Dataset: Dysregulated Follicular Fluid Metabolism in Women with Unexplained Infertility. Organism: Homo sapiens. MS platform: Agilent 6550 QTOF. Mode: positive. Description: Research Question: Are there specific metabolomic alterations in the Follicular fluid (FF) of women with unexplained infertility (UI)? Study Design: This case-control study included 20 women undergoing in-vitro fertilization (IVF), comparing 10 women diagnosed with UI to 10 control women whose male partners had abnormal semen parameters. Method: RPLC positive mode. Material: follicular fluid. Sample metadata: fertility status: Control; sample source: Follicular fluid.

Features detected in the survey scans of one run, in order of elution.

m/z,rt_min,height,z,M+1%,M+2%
452.515,11.11,1.9e3,-,-,-
421.397,11.11,1.3e3,-,-,-
848.610,11.11,8.6e2,-,-,-
790.040,11.11,4.8e2,-,-,-
627.529,11.16,9.4e3,-,-,-
534.555,11.16,7.3e2,-,-,-
536.572,11.23,9.4e3,1,44,-
480.546,11.23,3.9e3,1,36,-
552.428,11.23,8.0e2,-,-,-
514.529,11.23,5.6e2,-,-,-
553.432,11.23,5.3e2,-,-,-
805.062,11.23,3.7e2,-,-,-
520.576,11.29,1.3e3,-,-,-
630.547,11.29,8.3e2,-,-,-
501.519,11.29,4.4e2,-,-,-
733.610,11.35,1.4e4,-,-,-
508.577,11.35,5.0e3,1,38,-
858.592,11.35,2.5e3,1,59,-
887.557,11.35,2.3e3,1,52,26
476.478,11.35,1.6e3,1,44,-
841.574,11.35,2.8e2,-,-,-
500.514,11.41,7.5e2,-,-,-
863.559,11.41,7.1e2,-,-,-
910.541,11.41,4.2e2,1,85,-
817.587,11.49,2.2e3,-,-,-
753.579,11.49,1.2e3,-,-,-
661.550,11.49,1.2e3,-,-,-
424.775,11.49,6.9e2,-,-,-
638.564,11.49,4.1e2,-,-,-
550.622,11.54,9.2e3,1,40,-
504.509,11.54,8.1e3,1,36,-
381.312,11.54,3.2e3,1,35,-
413.338,11.54,1.4e3,-,-,-
412.775,11.54,1.2e3,-,-,-
528.545,11.54,1.2e3,-,-,-
242.282,11.54,7.3e2,-,-,-
100.075,11.54,5.7e2,-,-,-
933.619,11.54,5.4e2,-,-,-
860.608,11.61,4.9e3,1,50,-
550.587,11.70,8.2e3,1,51,-
862.625,11.70,6.5e3,1,52,-
844.615,11.70,3.7e3,1,57,-
578.653,11.70,2.8e3,-,-,-
856.576,11.70,2.6e3,1,53,-
663.566,11.70,1.3e3,-,-,-
564.602,11.70,1.1e3,-,-,-
864.641,11.73,8.1e3,1,53,-
712.726,11.73,5.1e3,1,52,-
910.850,11.73,4.8e3,1,61,-
708.640,11.73,4.4e3,-,-,-
870.631,11.73,3.1e3,1,62,-
806.714,11.73,2.6e3,-,-,-
740.670,11.73,1.9e3,-,-,-
716.627,11.79,1.1e4,1,58,-
894.855,11.79,8.6e3,1,53,35
820.731,11.79,7.0e3,1,55,-
892.838,11.79,6.9e3,1,62,-
866.659,11.79,6.8e3,1,53,-
912.864,11.79,6.6e3,1,56,-
844.732,11.79,5.6e3,1,61,-
808.732,11.79,5.5e3,-,-,-
630.612,11.79,4.7e3,-,-,-
940.790,11.79,4.4e3,-,-,-
886.847,11.79,4.0e3,-,-,-
894.743,11.79,3.6e3,-,-,-
866.822,11.79,3.4e3,-,-,-
321.312,11.79,2.9e3,-,-,-
299.137,11.79,2.6e3,-,-,-
495.435,11.79,2.4e3,-,-,-
521.451,11.79,2.4e3,-,-,-
340.350,11.79,2.3e3,-,-,-
124.999,11.79,2.1e3,-,-,-
256.261,11.79,2.1e3,-,-,-
688.596,11.79,2.1e3,-,-,-
884.835,11.79,2.1e3,-,-,-
709.508,11.79,1.4e3,-,-,-
846.747,11.83,1.4e4,1,52,-
870.747,11.83,1.3e4,1,61,-
922.778,11.83,1.3e4,1,54,-
365.317,11.83,1.1e4,1,29,-
948.793,11.83,9.8e3,1,63,-
538.587,11.83,8.6e3,1,32,-
822.747,11.83,8.6e3,-,-,-
549.483,11.83,7.6e3,1,38,-
305.245,11.83,7.3e3,-,-,-
524.572,11.83,6.4e3,1,41,-
523.467,11.83,5.9e3,1,34,-
573.483,11.83,5.6e3,-,-,-
920.762,11.83,5.5e3,1,59,-
381.348,11.83,5.0e3,1,33,-
632.628,11.83,4.4e3,-,-,-
910.779,11.83,4.2e3,1,57,-
837.764,11.83,4.0e3,-,-,-
740.757,11.83,3.7e3,1,67,-
747.800,11.83,3.6e3,-,-,-
914.877,11.83,3.5e3,-,-,-
942.803,11.83,3.5e3,-,-,-
255.209,11.83,3.2e3,-,-,-
693.552,11.83,3.1e3,1,61,-
861.769,11.83,2.9e3,-,-,-
547.467,11.83,2.8e3,-,-,-
585.265,11.83,2.4e3,-,-,-
509.451,11.83,2.1e3,-,-,-
665.599,11.83,2.0e3,-,-,-
944.819,11.83,1.8e3,-,-,-
594.596,11.83,1.5e3,-,-,-
886.779,11.87,1.4e4,1,60,-
552.603,11.87,1.3e4,1,42,-
950.808,11.87,1.3e4,1,63,-
645.555,11.87,1.1e4,1,55,-
669.553,11.87,7.1e3,1,58,-
912.793,11.87,6.4e3,1,56,-
864.682,11.87,4.3e3,-,-,-
863.683,11.87,4.2e3,-,-,-
842.656,11.87,4.0e3,-,-,-
537.481,11.87,3.8e3,-,-,-
863.781,11.87,3.5e3,-,-,-
533.410,11.87,2.7e3,-,-,-
775.831,11.87,2.7e3,-,-,-
974.807,11.87,2.3e3,-,-,-
892.672,11.87,1.9e3,-,-,-
893.689,11.87,1.8e3,-,-,-
888.794,11.93,1.5e4,1,61,-
551.498,11.93,1.4e4,1,41,-
903.719,11.93,1.4e4,-,-,-
566.618,11.93,9.1e3,1,40,-
914.807,11.93,7.7e3,1,58,-
589.584,11.93,5.3e3,1,41,-
308.292,11.93,5.3e3,-,-,-
361.271,11.93,4.4e3,-,-,-
306.276,11.93,3.3e3,-,-,-
643.539,11.93,3.1e3,-,-,-
409.379,11.93,2.9e3,-,-,-
551.420,11.93,2.4e3,-,-,-
927.733,11.93,2.0e3,-,-,-
536.433,11.98,1.5e4,-,-,-
952.823,11.98,1.1e4,1,60,-
690.779,11.98,7.8e3,-,-,-
916.822,11.98,7.3e3,1,61,-
173.131,11.98,3.1e3,-,-,-
444.371,11.98,3.0e3,-,-,-
740.516,11.98,2.9e3,-,-,-
445.369,11.98,1.6e3,-,-,-
718.810,12.05,1.5e4,1,48,-
905.738,12.05,1.3e4,1,64,-
537.438,12.05,1.0e4,1,29,-
831.694,12.05,9.5e3,-,-,-
907.761,12.05,9.2e3,1,61,-
269.224,12.05,8.1e3,1,31,-
954.838,12.05,6.9e3,1,62,-
159.116,12.05,5.4e3,-,-,-
714.608,12.05,4.2e3,1,56,-
732.791,12.05,3.1e3,-,-,-
746.841,12.09,1.4e4,1,58,-
203.178,12.09,1.2e4,-,-,-
149.131,12.09,1.0e4,-,-,-
397.379,12.09,8.5e3,1,32,-
594.650,12.09,8.3e3,1,42,-
133.100,12.09,6.7e3,-,-,-
285.255,12.09,6.4e3,-,-,-
737.690,12.09,5.7e3,1,58,-
121.100,12.09,4.7e3,-,-,-
245.224,12.09,4.6e3,-,-,-
885.651,12.09,3.2e3,1,66,-
123.116,12.09,3.0e3,-,-,-
177.162,12.09,2.2e3,-,-,-
207.209,12.09,2.1e3,-,-,-
193.193,12.09,2.0e3,-,-,-
116.059,12.09,1.9e3,-,-,-
175.147,12.14,1.5e4,1,17,-
622.681,12.14,1.4e4,1,45,-
135.116,12.14,1.3e4,-,-,-
119.085,12.14,1.2e4,-,-,-
229.193,12.14,8.9e3,1,23,-
233.225,12.14,8.1e3,-,-,-
273.256,12.14,6.9e3,-,-,-
313.286,12.14,6.8e3,1,30,-
217.193,12.14,6.7e3,-,-,-
145.100,12.14,5.9e3,-,-,-
109.101,12.14,5.9e3,-,-,-
201.162,12.14,5.4e3,-,-,-
271.240,12.14,4.3e3,-,-,-
395.362,12.14,3.7e3,-,-,-
205.193,12.14,3.4e3,-,-,-
103.054,12.14,3.3e3,-,-,-
625.586,12.14,2.8e3,-,-,-
619.539,12.14,2.6e3,-,-,-
257.225,12.20,1.4e4,1,21,-
115.054,12.20,1.1e4,-,-,-
287.271,12.20,1.1e4,1,21,-
189.162,12.20,1.0e4,1,19,-
636.696,12.20,9.8e3,1,49,-
259.240,12.20,9.7e3,1,26,-
215.178,12.20,8.8e3,-,-,-
774.871,12.20,8.5e3,-,-,-
383.363,12.20,7.6e3,-,-,-
760.823,12.20,6.1e3,1,58,-
219.209,12.20,5.7e3,-,-,-
163.147,12.20,5.1e3,-,-,-
128.061,12.20,5.0e3,-,-,-
247.240,12.20,5.0e3,-,-,-
832.695,12.20,4.9e3,-,-,-
299.271,12.20,4.8e3,-,-,-
401.374,12.20,4.6e3,-,-,-
621.555,12.20,4.2e3,1,51,-
131.084,12.20,4.1e3,-,-,-
301.286,12.20,3.6e3,-,-,-
187.146,12.20,3.1e3,-,-,-
107.085,12.20,3.1e3,-,-,-
805.679,12.20,2.6e3,-,-,-
868.672,12.20,2.5e3,-,-,-
261.255,12.20,2.4e3,-,-,-
958.869,12.20,2.2e3,-,-,-
833.645,12.24,1.5e4,1,63,-
429.369,12.24,1.4e4,-,-,-
706.774,12.24,1.1e4,1,53,-
678.743,12.24,7.8e3,-,-,-
117.069,12.24,5.2e3,-,-,-
482.525,12.24,4.9e3,-,-,-
687.544,12.24,4.5e3,1,54,-
675.539,12.24,2.1e3,-,-,-
734.805,12.31,1.2e4,1,52,-
748.821,12.31,1.2e4,1,51,-
841.709,12.31,1.2e4,-,-,-
317.241,12.31,8.4e3,-,-,-
720.790,12.31,7.2e3,1,50,-
821.643,12.31,6.7e3,-,-,-
844.672,12.31,2.2e3,-,-,-
776.852,12.36,1.2e4,1,51,-
790.867,12.36,6.4e3,-,-,-
808.628,12.36,5.9e3,-,-,-
383.327,12.36,5.5e3,-,-,-
762.835,12.36,4.7e3,-,-,-
833.706,12.36,3.5e3,-,-,-
235.167,12.36,3.2e3,-,-,-
928.708,12.36,3.0e3,-,-,-
430.375,12.40,6.7e3,1,36,-
832.914,12.40,5.6e3,1,60,-
818.899,12.40,5.1e3,1,70,-
299.137,12.40,4.2e3,-,-,-
804.882,12.40,3.8e3,-,-,-
894.688,12.40,3.5e3,1,72,-
327.299,12.40,2.6e3,-,-,-
704.628,12.48,1.3e4,1,50,27
742.628,12.48,1.2e4,-,-,-
256.261,12.48,6.5e3,-,-,-
860.945,12.48,4.6e3,1,67,-
664.587,12.48,4.2e3,-,-,-
531.496,12.48,3.3e3,-,-,-
930.723,12.48,2.7e3,-,-,-
284.293,12.52,1.4e4,1,24,-
531.403,12.52,1.3e4,1,36,-
964.895,12.52,1.0e4,1,69,-
536.572,12.52,6.1e3,-,-,-
675.671,12.52,5.4e3,1,48,-
522.557,12.52,3.5e3,-,-,-
286.142,12.52,2.7e3,-,-,-
494.526,12.52,2.2e3,-,-,-
321.313,12.57,8.8e3,-,-,-
592.455,12.57,8.1e3,-,-,-
743.642,12.57,6.3e3,-,-,-
312.323,12.57,5.9e3,-,-,-
336.323,12.57,4.9e3,-,-,-
986.917,12.57,4.8e3,1,69,52
870.687,12.57,4.6e3,1,56,-
585.266,12.57,4.5e3,-,-,-
366.370,12.57,4.3e3,-,-,-
393.285,12.57,2.6e3,-,-,-
508.541,12.63,8.3e3,1,45,-
780.546,12.63,6.8e3,-,-,-
908.739,12.63,5.9e3,-,-,-
523.596,12.63,5.1e3,-,-,-
480.510,12.63,4.9e3,-,-,-
804.547,12.63,4.1e3,-,-,-
327.250,12.63,2.9e3,-,-,-
413.263,12.68,5.5e3,-,-,-
867.602,12.68,4.5e3,1,57,-
420.316,12.68,4.3e3,-,-,-
232.074,12.68,3.2e3,-,-,-
441.295,12.68,3.1e3,-,-,-
355.281,12.68,3.0e3,-,-,-
250.084,12.68,2.7e3,-,-,-
303.303,12.68,2.4e3,-,-,-
494.562,12.74,1.1e4,1,35,-
893.618,12.74,9.7e3,1,62,-
842.711,12.74,7.0e3,-,-,-
301.139,12.74,6.1e3,-,-,-
466.530,12.74,3.9e3,-,-,-
682.358,12.74,3.8e3,-,-,-
593.459,12.74,3.3e3,-,-,-
163.038,12.74,3.0e3,-,-,-
576.406,12.74,2.3e3,-,-,-
872.701,12.74,2.3e3,-,-,-
522.593,12.80,1.3e4,-,-,-
576.464,12.80,4.5e3,-,-,-
909.744,12.80,2.8e3,-,-,-
881.618,12.85,3.6e3,-,-,-
891.610,12.85,2.7e3,-,-,-
798.671,12.85,2.7e3,-,-,-
887.602,12.85,2.5e3,-,-,-
286.214,12.91,4.6e3,-,-,-
858.723,12.91,4.6e3,1,46,-
781.549,12.91,3.4e3,-,-,-
951.576,12.91,3.1e3,-,-,-
404.334,12.91,2.4e3,-,-,-
895.631,12.97,1.2e4,1,53,40
843.721,12.97,6.5e3,-,-,-
629.551,12.97,5.6e3,-,-,-
360.288,12.97,4.3e3,-,-,-
819.714,12.97,4.0e3,-,-,-
638.567,12.97,4.0e3,-,-,-
889.614,12.97,3.2e3,-,-,-
432.235,13.02,6.5e3,-,-,-
953.587,13.02,4.0e3,1,60,63
620.431,13.02,2.8e3,-,-,-
447.343,13.08,3.9e3,-,-,-
368.276,13.08,2.9e3,-,-,-
595.598,13.08,2.1e3,-,-,-
844.727,13.15,4.3e3,-,-,-
600.515,13.20,7.0e3,-,-,-
415.209,13.20,6.2e3,-,-,-
351.204,13.20,4.7e3,-,-,-
772.656,13.20,3.3e3,-,-,-
314.229,13.20,3.2e3,-,-,-
546.352,13.20,2.3e3,-,-,-
352.318,13.20,2.2e3,-,-,-
590.421,13.20,2.2e3,-,-,-
628.548,13.26,1.3e4,-,-,-
884.750,13.32,4.0e3,-,-,-
517.425,13.32,3.5e3,-,-,-
948.793,13.32,2.2e3,-,-,-
572.485,13.38,1.3e4,1,37,-
294.158,13.38,5.1e3,-,-,-
509.499,13.38,3.6e3,-,-,-
887.782,13.45,2.7e3,-,-,-
303.304,13.45,2.5e3,-,-,-
195.121,13.45,2.4e3,-,-,-
640.581,13.51,4.5e3,-,-,-
665.456,13.51,3.1e3,-,-,-
915.812,13.51,2.9e3,-,-,-
873.639,13.51,2.5e3,-,-,-
567.569,13.56,8.3e3,-,-,-
951.810,13.56,2.2e3,-,-,-
732.609,13.56,2.2e3,-,-,-
235.131,13.63,5.1e3,-,-,-
832.729,13.63,4.6e3,-,-,-
662.567,13.63,3.1e3,-,-,-
885.755,13.63,2.4e3,-,-,-
963.908,13.63,2.3e3,-,-,-
465.373,13.69,1.2e4,-,-,-
710.627,13.69,3.4e3,-,-,-
670.593,13.69,3.3e3,-,-,-
913.793,13.69,2.9e3,-,-,-
482.400,13.69,2.6e3,-,-,-
419.312,13.74,1.3e4,-,-,-
392.285,13.74,6.1e3,-,-,-
754.685,13.74,3.9e3,-,-,-
812.753,13.74,3.3e3,-,-,-
598.537,13.74,2.3e3,-,-,-
766.686,13.81,4.7e3,-,-,-
167.069,13.81,4.1e3,-,-,-
988.919,13.81,2.3e3,-,-,-
732.547,13.81,2.3e3,-,-,-
657.581,13.88,8.1e3,-,-,-
702.562,13.88,2.7e3,-,-,-
121.028,13.93,4.7e3,-,-,-
559.513,13.93,4.1e3,-,-,-
670.630,13.93,3.5e3,-,-,-
438.345,13.93,2.9e3,-,-,-
978.933,13.93,2.4e3,-,-,-
768.701,14.01,1.2e4,-,-,-
950.902,14.08,3.1e3,-,-,-
604.437,14.08,2.3e3,-,-,-
956.851,14.08,2.2e3,-,-,-
685.612,14.13,9.4e3,-,-,-
642.595,14.13,6.1e3,-,-,-
195.100,14.13,3.2e3,-,-,-
309.324,14.13,3.2e3,-,-,-
365.103,14.13,3.1e3,-,-,-
614.480,14.13,2.3e3,-,-,-
895.839,14.21,2.8e3,-,-,-
978.826,14.21,2.4e3,-,-,-
113.059,14.21,1.9e3,-,-,-
764.669,14.27,1.9e3,-,-,-
437.342,14.34,1.4e4,-,-,-
794.717,14.34,1.2e4,-,-,-
587.543,14.34,4.0e3,-,-,-
682.593,14.34,2.1e3,-,-,-
890.810,14.39,1.1e4,-,-,-
159.156,14.39,4.7e3,-,-,-
793.705,14.39,2.9e3,-,-,-
634.447,14.39,2.7e3,-,-,-
838.702,14.39,2.6e3,-,-,-
678.470,14.39,2.4e3,-,-,-
122.096,14.39,2.2e3,-,-,-
584.594,14.47,5.5e3,-,-,-
600.549,14.47,4.4e3,-,-,-
261.130,14.47,3.5e3,-,-,-
615.571,14.47,3.3e3,-,-,-
909.859,14.47,2.9e3,-,-,-
